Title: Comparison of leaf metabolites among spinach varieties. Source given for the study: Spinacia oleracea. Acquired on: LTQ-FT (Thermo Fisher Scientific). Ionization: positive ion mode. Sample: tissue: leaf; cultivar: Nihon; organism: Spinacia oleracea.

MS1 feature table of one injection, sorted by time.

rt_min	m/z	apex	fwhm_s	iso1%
22.48	1120.727	9.0e3	14	-
22.52	456.597	3.6e4	9	-
22.52	416.608	2.9e4	9	-
22.52	416.601	2.4e4	9	-
22.52	416.613	1.0e4	9	-
22.57	633.238	3.8e4	14	-
22.57	649.234	2.1e4	13	-
22.57	198.185	1.4e4	36	-
22.57	811.379	5.9e3	16	-
22.61	839.335	4.1e4	6	-
22.61	694.161	4.0e4	15	-
22.61	810.882	1.6e4	14	-
22.64	142.097	3.2e4	16	-
22.64	519.207	2.2e4	15	-
22.68	236.184	3.6e4	16	-
22.68	1119.725	2.4e4	194	-
22.68	376.042	2.2e4	23	-
22.68	666.260	1.8e4	10	-
22.71	484.184	4.4e4	13	-
22.71	609.263	1.3e4	22	-
22.71	394.313	1.0e4	28	-
22.71	378.043	7.0e3	87	-
22.74	581.113	5.1e4	9	-
22.74	589.209	2.6e4	11	23
22.74	680.777	2.5e4	9	-
22.74	1119.521	2.4e4	9	-
22.74	224.185	2.0e4	28	-
22.79	520.335	4.0e4	9	-
22.79	841.422	3.0e4	9	-
22.79	677.353	2.0e4	9	-
22.79	665.389	1.5e4	11	-
22.79	188.019	7.4e3	9	-
22.79	622.197	5.5e3	13	-
22.83	377.041	4.5e4	57	-
22.83	622.213	4.2e4	18	-
22.83	236.184	3.3e4	11	-
22.90	839.369	2.1e4	11	-
22.93	540.946	3.4e4	25	-
22.93	142.097	2.8e4	11	-
22.93	811.918	2.2e4	20	-
22.93	639.239	2.1e4	9	-
22.93	810.880	1.3e4	19	-
22.97	841.350	4.2e4	9	-
23.02	304.641	7.2e3	21	-
23.05	708.360	4.5e4	13	-
23.05	609.264	1.7e4	41	-
23.05	391.284	9.4e3	14	-
23.08	280.248	8.1e3	14	-
23.11	469.353	2.1e4	36	-
23.11	198.185	1.2e4	19	-
23.11	811.379	7.3e3	17	-
23.14	810.398	1.7e4	8	-
23.14	609.229	1.6e4	8	-
23.14	239.212	7.8e3	14	-
23.17	695.292	5.2e4	10	42
23.17	236.184	3.6e4	28	-
23.20	521.092	4.6e4	8	-
23.20	1091.527	2.9e4	8	-
23.20	224.185	1.5e4	8	-
23.20	143.118	8.2e3	27	-
23.20	267.236	7.8e3	17	-
23.25	827.407	1.2e4	12	-
23.28	780.318	3.8e4	10	-
23.28	695.363	2.5e4	8	-
23.31	899.371	2.9e4	15	41
23.31	955.460	2.2e4	15	93
23.31	839.333	1.3e4	14	-
23.31	1120.730	9.8e3	28	-
23.34	291.092	3.8e4	12	-
23.34	1119.523	3.3e4	9	65
23.34	376.042	1.9e4	20	-
23.34	378.030	1.5e4	17	-
23.34	610.211	9.9e3	41	-
23.37	266.232	5.0e4	28	-
23.37	188.018	8.9e3	26	-
23.40	142.097	3.6e4	46	-
23.40	394.319	1.2e4	26	-
23.43	626.244	2.4e4	22	-
23.48	609.217	4.0e4	20	-
23.51	541.280	1.2e4	24	-
23.55	266.232	5.1e4	16	22
23.55	622.213	3.3e4	8	-
23.55	143.117	1.0e4	29	-
23.58	463.605	4.1e4	9	-
23.58	423.616	3.5e4	11	48
23.58	423.609	2.7e4	9	-
23.58	873.412	2.5e4	8	-
23.58	239.212	6.1e3	13	-
23.62	423.604	3.2e4	13	-
23.62	1083.355	2.7e4	7	-
23.62	610.220	1.2e4	13	-
23.62	1103.701	7.3e3	9	-
23.65	375.155	4.4e4	11	-
23.65	770.265	2.7e4	9	-
23.65	195.087	7.5e3	41	-
23.70	188.019	7.0e3	31	-
23.74	609.265	1.3e4	19	-
23.77	788.276	3.9e4	11	47
23.77	378.557	1.6e4	20	-
23.80	377.041	4.5e4	46	-
